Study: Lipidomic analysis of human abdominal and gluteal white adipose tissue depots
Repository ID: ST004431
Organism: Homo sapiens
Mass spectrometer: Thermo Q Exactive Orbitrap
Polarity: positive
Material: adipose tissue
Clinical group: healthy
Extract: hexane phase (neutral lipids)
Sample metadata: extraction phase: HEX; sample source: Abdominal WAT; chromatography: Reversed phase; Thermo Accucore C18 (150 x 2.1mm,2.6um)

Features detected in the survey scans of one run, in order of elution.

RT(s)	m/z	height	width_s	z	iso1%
1959	940.8218	7.7e5	11	-	-
1959	582.8640	7.2e5	11	-	-
1959	273.1680	7.1e5	24	-	-
1959	460.9256	6.5e5	13	-	-
1959	650.8517	5.8e5	11	-	-
1959	1008.8096	5.2e5	11	-	-
1959	718.8393	5.1e5	8	-	-
1959	528.9134	4.7e5	13	-	-
1959	351.1002	4.6e5	29	-	-
1959	786.8267	4.6e5	8	-	-
1959	596.9008	4.4e5	13	-	-
1959	854.8138	3.4e5	11	-	-
1959	664.8880	3.3e5	11	-	-
1959	392.9378	3.2e5	13	-	-
1959	610.9164	3.1e5	13	-	-
1959	732.8756	2.8e5	11	-	-
1959	922.8030	2.6e5	11	-	-
1959	259.1524	2.6e5	29	-	-
1959	800.8633	2.5e5	11	-	-
1959	310.9135	2.3e5	11	-	-
1959	746.8915	2.2e5	11	-	-
1959	807.8236	2.0e5	11	-	-
1959	257.1369	1.9e5	32	-	-
1959	317.1157	1.8e5	48	-	-
1959	836.7354	1.4e5	441	-	-
1959	315.1789	1.3e5	21	-	-
1959	331.2100	9.3e4	16	-	-
1962	300.8962	1.6e6	16	-	-
1962	368.8838	1.4e6	16	-	-
1962	436.8717	1.3e6	16	-	-
1962	504.8597	1.1e6	16	-	-
1962	572.8474	9.0e5	16	-	-
1962	640.8348	7.1e5	16	-	-
1962	708.8222	5.7e5	13	-	-
1962	776.8096	5.2e5	11	-	-
1962	844.7969	4.3e5	11	-	-
1962	912.7840	3.1e5	11	-	-
1962	399.1792	2.3e5	16	-	-
1962	980.7715	2.2e5	11	-	-
1962	841.8166	1.6e5	11	-	-
1962	1048.7589	1.5e5	11	-	-
1964	612.8831	1.5e5	16	-	-
1967	816.8466	1.1e5	11	-	-
1967	292.1721	1.0e5	19	-	-
1967	314.0985	8.7e4	11	-	-
1967	656.8081	7.6e4	11	-	-
1970	272.9453	3.5e5	27	-	-
1970	408.9208	2.2e5	21	-	-
1970	476.9086	1.7e5	21	-	-
1970	578.8042	1.7e5	16	-	-
1970	340.9311	1.5e5	72	-	-
1970	544.8958	1.5e5	21	-	-
1970	550.8533	1.2e5	16	-	-
1970	646.7900	1.2e5	16	-	-
1970	714.7794	1.1e5	11	-	-
1970	618.8410	8.5e4	11	-	-
1970	252.1604	8.4e4	32	-	-
1970	611.7901	7.3e4	19	-	-
1970	638.2062	7.0e4	21	-	-
1970	620.5956	6.0e4	13	-	-
1970	826.7767	5.4e4	54	-	-
1970	255.0639	4.2e4	13	-	-
1972	306.8527	4.1e5	21	-	-
1972	374.8404	2.9e5	19	-	-
1972	442.8284	2.2e5	16	-	-
1972	510.8164	1.8e5	19	-	-
1972	560.8733	1.2e5	24	-	-
1972	254.1396	1.1e5	49	-	-
1972	482.8657	1.1e5	16	-	-
1972	655.8168	8.1e4	24	-	-
1972	686.8281	7.1e4	11	-	-
1972	629.4018	6.7e4	13	-	-
1972	602.9850	6.7e4	16	-	-
1972	652.7484	6.4e4	11	-	-
1972	647.2120	6.2e4	19	-	-
1972	870.2951	4.6e4	27	-	-
1972	804.2547	4.2e4	11	-	-
1975	424.8983	1.9e5	24	-	-
1975	498.8427	1.6e5	22	-	-
1975	346.8896	1.5e5	21	-	-
1975	414.8779	1.3e5	19	-	-
1975	426.8028	1.3e5	16	-	-
1975	566.8305	1.1e5	16	-	-
1975	634.8181	9.2e4	13	-	-
1975	630.2346	8.9e4	24	3	82
1975	600.8840	8.4e4	46	3	70
1975	420.8348	8.0e4	13	-	-
1975	448.7850	7.5e4	11	-	-
1975	682.2324	7.3e4	35	-	-
1975	664.6212	7.1e4	27	-	-
1975	322.8266	7.0e4	11	-	-
1975	702.8056	6.6e4	11	-	-
1975	699.8429	6.5e4	38	-	-
1975	488.8225	6.1e4	13	-	-
1975	645.2442	6.1e4	62	-	-
1975	708.6472	5.8e4	35	-	-
1975	838.7871	5.4e4	13	-	-
1975	744.0699	5.3e4	38	-	-
1975	690.8358	5.2e4	30	-	-
1975	726.6603	4.7e4	33	-	-
1975	261.0932	4.5e4	22	-	-
1975	664.4218	4.4e4	19	-	-
1978	284.8708	3.0e5	21	-	-
1978	430.8550	2.1e5	22	-	-
1978	278.9018	1.7e5	27	-	-
1978	404.8207	1.3e5	19	-	-
1978	382.8384	1.2e5	24	-	-
1978	352.8462	1.2e5	22	-	-
1978	615.5588	9.6e4	51	-	-
1978	717.4534	7.7e4	30	-	-
1978	673.6277	7.1e4	30	-	-
1978	572.7870	6.7e4	13	-	-
1978	708.8491	6.4e4	38	-	-
1978	700.0433	6.1e4	22	-	-
1978	682.4327	6.0e4	38	-	-
1978	593.3795	5.9e4	38	3	157
1978	726.2588	5.8e4	54	-	-
1978	638.0054	5.7e4	21	-	-
1978	673.4276	5.3e4	30	-	-
1978	717.8552	5.1e4	27	-	-
1978	270.9720	4.8e4	24	-	-
1978	659.5856	4.6e4	57	-	-
1978	736.6481	4.1e4	27	-	-
1978	351.2540	3.9e4	70	-	-
1981	262.8889	2.5e5	27	-	-
1981	436.8115	1.2e5	22	-	-
1981	504.7995	9.5e4	19	-	-
1981	593.5462	8.9e4	43	3	57
1981	608.2213	7.6e4	57	-	-
1981	630.4019	7.2e4	65	3	59
1981	691.0376	7.1e4	38	-	-
1981	578.8708	6.5e4	33	-	-
1981	330.8638	6.2e4	24	-	-
1981	544.8365	5.3e4	16	-	-
1981	510.7558	5.3e4	11	-	-
1981	571.7000	5.2e4	16	-	-
1981	612.8240	5.0e4	16	-	-
1981	735.4645	4.7e4	30	-	-
1981	815.2623	4.2e4	22	-	-
1981	881.3018	4.0e4	22	-	-
1981	761.4794	3.9e4	51	-	-
1983	368.8236	2.1e5	30	-	-
1983	420.7848	8.6e4	30	-	-
1983	615.7265	8.3e4	41	-	-
1983	476.8489	8.1e4	22	-	-
1983	408.8615	7.1e4	27	-	-
1983	644.9098	6.9e4	76	-	-
1983	470.8925	6.5e4	35	-	-
1983	735.0638	5.8e4	41	-	-
1983	637.4056	5.7e4	14	3	121
1983	717.6536	5.6e4	57	-	-
1983	628.8011	4.4e4	19	-	-
1983	615.3923	4.3e4	22	2	110
1983	709.0495	3.8e4	24	-	-
1983	614.5046	3.7e4	30	-	-
1983	310.8534	3.5e4	27	-	-
1983	809.7454	3.4e4	22	-	-
1986	346.8415	1.2e5	38	-	-
1986	402.9039	1.0e5	57	-	-
1986	622.8967	7.8e4	81	3	68
1986	566.7704	5.3e4	27	-	-
1986	743.8693	5.1e4	46	-	-
1986	338.9120	5.0e4	76	-	-
1986	622.7295	4.9e4	54	3	134
1986	378.8411	4.3e4	16	-	-
1989	398.8031	6.8e4	35	-	-
1989	498.7826	6.5e4	33	-	-
1989	637.5690	6.5e4	70	-	-
1989	606.8076	3.4e4	11	-	-
1991	334.9159	1.3e5	68	-	-
1991	579.0378	5.4e4	30	-	-
1991	414.8183	4.2e4	16	-	-
1991	400.9303	3.5e4	14	-	-
1994	430.7943	1.1e5	59	-	-
1994	300.0252	6.6e4	57	-	-
1994	652.5824	4.7e4	38	-	-
1994	417.8484	3.5e4	22	-	-
1994	586.8035	3.5e4	19	-	-
1994	865.8076	3.5e4	27	-	-
1997	601.0510	8.1e4	57	-	-
1997	464.8749	7.7e4	76	-	-
1997	752.6760	7.2e4	76	-	-
1997	726.4594	5.3e4	54	-	-
1997	313.9115	4.9e4	38	-	-
1997	630.0672	4.2e4	27	-	-
1997	284.9391	4.1e4	38	-	-
1997	279.0333	3.9e4	43	-	-
1997	280.9942	3.8e4	22	-	-
1997	628.7409	3.8e4	24	-	-
1997	266.9283	3.7e4	41	-	-
1997	839.7550	3.3e4	22	-	-
2000	297.8985	1.2e5	73	-	-
2000	532.8629	4.8e4	49	-	-
2000	357.9561	4.4e4	33	-	-
2000	671.5678	3.4e4	11	-	-
2000	835.7598	3.4e4	16	-	-
2000	458.3496	3.3e4	30	-	-
2002	403.8332	5.9e4	75	-	-
2002	326.9862	5.3e4	57	-	-
2002	456.9445	4.6e4	54	-	-
2002	486.8090	4.2e4	67	-	-
2002	608.0546	3.9e4	33	-	-
2002	755.6607	3.8e4	84	-	-
2002	920.8276	3.7e4	78	-	-
2002	558.4390	3.3e4	94	-	-
2005	292.9430	5.7e4	54	-	-
2005	251.1650	3.5e4	43	-	-
2008	616.7672	3.8e4	35	-	-
2008	436.9299	2.9e4	30	-	-
2011	307.9550	5.5e4	62	-	-
2011	274.9759	5.0e4	97	-	-
2011	637.4051	3.9e4	46	-	-
2011	279.0943	3.5e4	24	-	-
2013	615.3920	4.1e4	13	-	-
2013	376.8721	3.9e4	35	-	-
2013	531.4104	3.6e4	27	-	-
2013	388.2705	3.5e4	19	-	-
2013	311.1863	3.4e4	24	-	-
2013	527.8350	3.2e4	24	-	-
2013	315.9090	3.0e4	13	-	-
2016	699.5988	3.6e4	27	-	-
2016	528.3919	3.6e4	70	-	-
2018	459.8480	4.0e4	32	-	-
2018	546.8664	3.8e4	24	-	-
2018	347.8997	3.8e4	54	-	-
2018	370.9161	3.8e4	24	-	-
2018	475.3839	3.5e4	32	-	-
2018	614.5693	3.4e4	27	-	-
2018	558.4039	3.1e4	32	-	-
2018	360.2391	3.1e4	32	-	-
2021	348.9334	5.4e4	81	-	-
2021	684.7542	3.6e4	40	-	-
2021	284.2229	3.6e4	59	-	-
2024	292.9867	3.7e4	32	-	-
2024	496.8241	3.3e4	24	-	-
2026	593.3796	4.2e4	27	-	-
2026	372.3116	3.4e4	11	-	-
2029	622.7841	5.3e4	86	-	-
2029	770.4849	4.1e4	32	-	-
2029	259.1333	3.1e4	11	-	-
2032	542.8236	5.0e4	78	-	-
2032	445.9613	4.4e4	56	-	-
2034	295.1913	3.7e4	35	-	-
2034	374.2548	3.6e4	27	-	-
2034	385.2960	3.3e4	13	-	-
2037	678.7982	3.7e4	78	-	-
2037	503.4155	3.6e4	35	-	-
2037	360.3117	3.0e4	35	-	-
2040	329.2808	3.3e4	35	-	-
2043	826.7779	3.4e4	24	-	-
2043	331.0031	3.4e4	14	-	-
2043	410.9515	3.2e4	83	-	-
2045	585.5305	4.0e4	78	-	-
2045	330.2283	3.6e4	62	-	-
2048	430.8750	4.6e4	86	-	-
2048	860.7706	3.5e4	27	-	-
2048	508.3702	3.5e4	32	-	-
2051	637.5664	6.7e4	19	-	-
2051	351.8966	3.4e4	22	-	-
2051	433.8982	3.3e4	30	-	-
2053	440.3189	4.4e4	38	-	-
2056	798.7492	3.6e4	46	-	-
2056	460.3285	3.4e4	56	-	-
2056	342.3741	3.2e4	38	-	-
2059	253.1442	4.0e4	43	-	-
2059	282.2517	3.0e4	27	-	-
2061	752.6755	5.5e4	16	-	-
2061	548.3480	3.5e4	32	-	-
2061	351.2541	3.3e4	21	-	-
2064	503.4153	3.2e4	32	-	-
2067	653.5571	3.1e4	67	-	-
2072	628.4818	3.4e4	35	-	-
2072	503.3790	3.2e4	16	-	-
2072	420.8250	2.9e4	27	-	-
2077	310.2236	3.1e4	21	-	-
2080	575.5051	4.2e4	40	-	-
2080	826.7784	3.7e4	19	-	-
2080	359.9535	3.5e4	35	-	-
2088	614.5682	3.2e4	29	-	-
